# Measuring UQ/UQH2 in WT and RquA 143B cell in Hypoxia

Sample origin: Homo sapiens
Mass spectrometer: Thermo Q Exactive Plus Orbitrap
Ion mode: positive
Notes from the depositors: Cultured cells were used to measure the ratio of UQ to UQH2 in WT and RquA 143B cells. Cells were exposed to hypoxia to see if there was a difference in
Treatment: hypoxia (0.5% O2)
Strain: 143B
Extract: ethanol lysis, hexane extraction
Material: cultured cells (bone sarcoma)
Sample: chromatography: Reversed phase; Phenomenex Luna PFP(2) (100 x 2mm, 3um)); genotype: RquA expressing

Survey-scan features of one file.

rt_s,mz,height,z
269,727.574,5.1e4,-
269,948.733,4.0e4,-
269,911.656,5.8e4,-
269,916.686,5.8e4,-
269,625.530,3.8e4,-
269,657.516,4.6e4,-
269,614.484,4.2e4,-
270,730.573,1.6e5,-
270,805.597,1.4e5,-
270,831.698,1.2e5,-
270,956.732,1.1e5,1
270,857.587,1.0e5,-
270,873.695,8.9e4,-
270,997.740,1.7e5,-
270,869.663,1.7e5,-
270,854.707,1.0e5,-
270,737.562,7.5e4,-
270,635.546,4.6e4,-
270,618.508,4.3e4,-
270,867.662,1.3e5,-
270,613.479,1.2e5,-
270,617.513,1.1e5,-
270,624.523,9.9e4,-
270,686.444,6.3e4,-
270,711.551,5.4e4,-
270,683.526,4.9e4,-
270,733.418,4.1e4,-
270,649.532,8.9e4,-
270,874.668,8.4e4,-
270,760.303,7.0e4,-
270,678.522,5.4e4,-
270,601.523,4.8e4,-
270,668.654,1.2e5,1
270,713.528,4.7e4,-
270,653.547,4.5e4,-
270,616.631,1.7e5,1
270,804.559,1.3e5,-
270,602.599,7.3e4,-
270,658.650,7.0e4,-
270,662.650,4.0e4,-
270,644.610,1.6e5,-
270,893.695,1.1e5,-
270,605.617,9.2e4,-
270,831.574,8.9e4,-
270,660.661,4.8e4,-
270,667.644,4.6e4,-
270,670.410,4.0e4,-
270,618.615,1.2e5,1
270,606.630,8.0e4,-
270,640.499,7.4e4,-
270,655.567,6.2e4,-
270,726.554,5.8e4,-
270,882.592,3.9e4,-
271,643.495,1.3e5,1
271,653.448,7.9e4,-
271,725.550,7.4e4,-
271,709.539,6.3e4,-
271,884.608,5.5e4,-
271,636.634,5.1e4,-
271,664.624,4.9e4,-
271,666.645,9.6e4,-
271,712.525,9.0e4,-
271,700.567,6.5e4,-
271,625.426,5.4e4,-
271,624.414,1.1e5,-
271,827.691,9.9e4,-
271,608.508,8.9e4,1
271,666.635,8.0e4,-
271,944.717,5.7e4,-
271,857.568,1.2e5,-
271,919.704,7.3e4,-
271,727.569,7.1e4,-
271,647.621,6.6e4,-
271,655.575,5.9e4,-
271,645.509,5.7e4,-
271,875.671,4.3e4,-
271,861.637,1.5e5,-
271,690.640,1.2e5,1
271,695.561,1.2e5,1
271,685.551,6.8e4,-
271,884.620,6.3e4,-
271,646.621,1.6e5,1
271,618.623,1.2e5,-
271,673.505,8.5e4,1
271,640.488,8.5e4,-
271,649.447,5.6e4,1
271,887.681,5.3e4,-
271,654.577,5.2e4,-
271,613.449,1.5e5,1
271,872.697,9.2e4,-
271,921.720,7.1e4,-
271,697.572,5.6e4,-
271,603.538,1.5e5,-
271,699.552,9.7e4,-
271,629.639,8.6e4,-
271,858.594,6.0e4,-
271,655.474,5.3e4,-
271,709.526,5.1e4,-
271,711.567,4.9e4,-
271,641.478,4.1e4,-
271,677.523,4.0e4,-
271,666.500,1.2e5,-
271,617.638,9.1e4,-
271,788.907,5.5e4,-
271,711.558,5.1e4,-
272,831.549,7.9e4,-
272,884.607,4.0e4,-
272,643.530,7.4e4,-
272,841.650,6.6e4,-
272,933.516,5.0e4,1
272,701.429,4.0e4,-
272,777.638,5.8e4,-
272,625.444,5.0e4,1
272,724.512,4.8e4,-
272,680.464,5.6e4,-
272,640.574,4.3e4,-
273,634.536,6.9e4,1
273,623.388,4.0e4,-
273,788.875,3.9e4,-
273,679.442,8.6e4,-
273,696.466,4.0e4,-
273,602.599,6.4e4,-
273,678.465,5.5e4,-
273,600.601,1.1e5,-
273,618.586,1.0e5,-
273,620.603,5.9e4,1
274,664.467,1.0e5,-
274,667.579,7.1e4,-
274,665.491,4.4e4,-
274,616.644,1.6e5,-
274,642.658,8.0e4,-
274,609.592,7.5e4,-
274,892.704,5.7e4,-
274,608.580,4.9e4,-
274,660.665,4.6e4,-
274,606.618,4.6e4,-
274,666.576,1.4e5,-
274,669.441,9.5e4,1
274,662.591,5.5e4,1
274,617.646,5.4e4,-
274,601.619,4.4e4,-
275,832.691,1.4e5,-
275,857.568,3.8e4,-
275,826.694,5.1e4,-
275,688.615,4.7e4,-
275,842.637,6.3e4,-
275,877.687,3.9e4,-
275,839.738,1.1e5,-
275,627.534,8.5e4,-
275,825.667,8.0e4,-
275,643.433,5.0e4,1
275,838.711,1.7e5,-
275,622.504,1.3e5,1
275,615.497,9.8e4,1
275,658.654,7.3e4,1
275,876.671,4.5e4,-
275,616.633,1.6e5,1
275,601.607,3.7e4,-
276,602.604,5.9e4,-
276,694.567,5.0e4,-
276,636.554,4.7e4,-
276,865.681,4.6e4,-
276,686.576,6.4e4,1
276,760.469,4.0e4,-
276,606.634,5.4e4,-
276,619.523,3.8e4,-
276,611.611,8.5e4,-
276,651.650,6.1e4,-
276,624.612,5.8e4,-
276,688.601,3.9e4,-
277,679.445,1.1e5,-
277,651.554,1.3e5,1
277,924.270,1.2e5,-
277,629.633,8.1e4,-
277,722.606,5.9e4,-
277,618.553,7.3e4,-
277,601.559,7.3e4,-
277,925.272,1.1e5,1
277,602.583,6.2e4,-
277,696.472,5.5e4,-
277,689.505,5.0e4,-
277,872.712,3.8e4,-
278,625.477,6.3e4,1
278,724.508,1.1e5,1
278,753.548,5.7e4,-
278,676.608,5.0e4,1
278,606.613,4.5e4,-
278,837.598,1.0e5,-
278,920.719,4.2e4,-
278,728.473,3.8e4,-
279,976.766,5.1e4,-
279,808.410,6.5e4,-
279,791.628,5.7e4,-
279,893.692,5.5e4,-
279,618.626,4.5e4,-
279,776.625,1.2e5,-
279,838.611,6.9e4,-
279,664.022,6.2e4,-
279,817.656,5.5e4,-
279,633.415,4.0e4,-
